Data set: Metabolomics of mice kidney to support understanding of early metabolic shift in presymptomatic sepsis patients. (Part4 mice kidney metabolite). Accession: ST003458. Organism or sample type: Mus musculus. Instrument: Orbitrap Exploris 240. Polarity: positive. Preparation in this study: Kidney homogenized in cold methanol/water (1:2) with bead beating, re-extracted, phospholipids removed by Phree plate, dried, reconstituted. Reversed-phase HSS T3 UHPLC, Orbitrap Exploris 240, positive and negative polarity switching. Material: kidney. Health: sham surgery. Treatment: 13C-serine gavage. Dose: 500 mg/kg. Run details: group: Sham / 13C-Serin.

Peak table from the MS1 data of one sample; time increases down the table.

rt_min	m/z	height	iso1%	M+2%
6.33	602.657	2.4e5	-	-
6.33	490.281	2.3e5	-	-
6.33	104.071	2.3e5	-	-
6.33	516.294	2.2e5	-	-
6.33	443.296	2.2e5	-	-
6.34	898.632	8.4e5	29	-
6.34	898.832	7.8e5	-	-
6.34	387.272	6.0e5	-	-
6.34	694.905	5.8e5	65	-
6.34	659.107	5.5e5	20	-
6.34	899.233	5.5e5	-	-
6.34	898.431	5.3e5	-	-
6.34	899.032	4.8e5	-	-
6.34	671.383	4.5e5	-	-
6.34	593.780	4.3e5	-	-
6.34	332.218	3.9e5	-	-
6.34	353.722	3.5e5	-	-
6.34	577.316	3.2e5	-	-
6.34	183.102	3.2e5	-	-
6.34	654.856	2.9e5	71	-
6.34	436.906	2.7e5	71	-
6.34	901.635	2.3e5	-	-
6.34	421.209	2.2e5	-	-
6.34	546.269	1.8e5	-	-
6.35	450.749	8.6e5	-	-
6.35	458.309	7.8e5	-	-
6.35	292.129	7.3e5	-	-
6.35	573.814	6.4e5	-	-
6.35	678.339	5.9e5	61	-
6.35	480.769	5.0e5	-	-
6.35	659.355	4.4e5	57	-
6.35	633.678	3.1e5	-	-
6.35	172.133	2.7e5	-	-
6.35	354.200	2.6e5	-	-
6.35	199.144	2.4e5	-	-
6.35	418.265	2.3e5	-	-
6.35	417.217	1.9e5	-	-
6.37	627.590	1.6e6	48	-
6.37	327.201	1.5e6	-	-
6.37	598.393	1.4e6	-	-
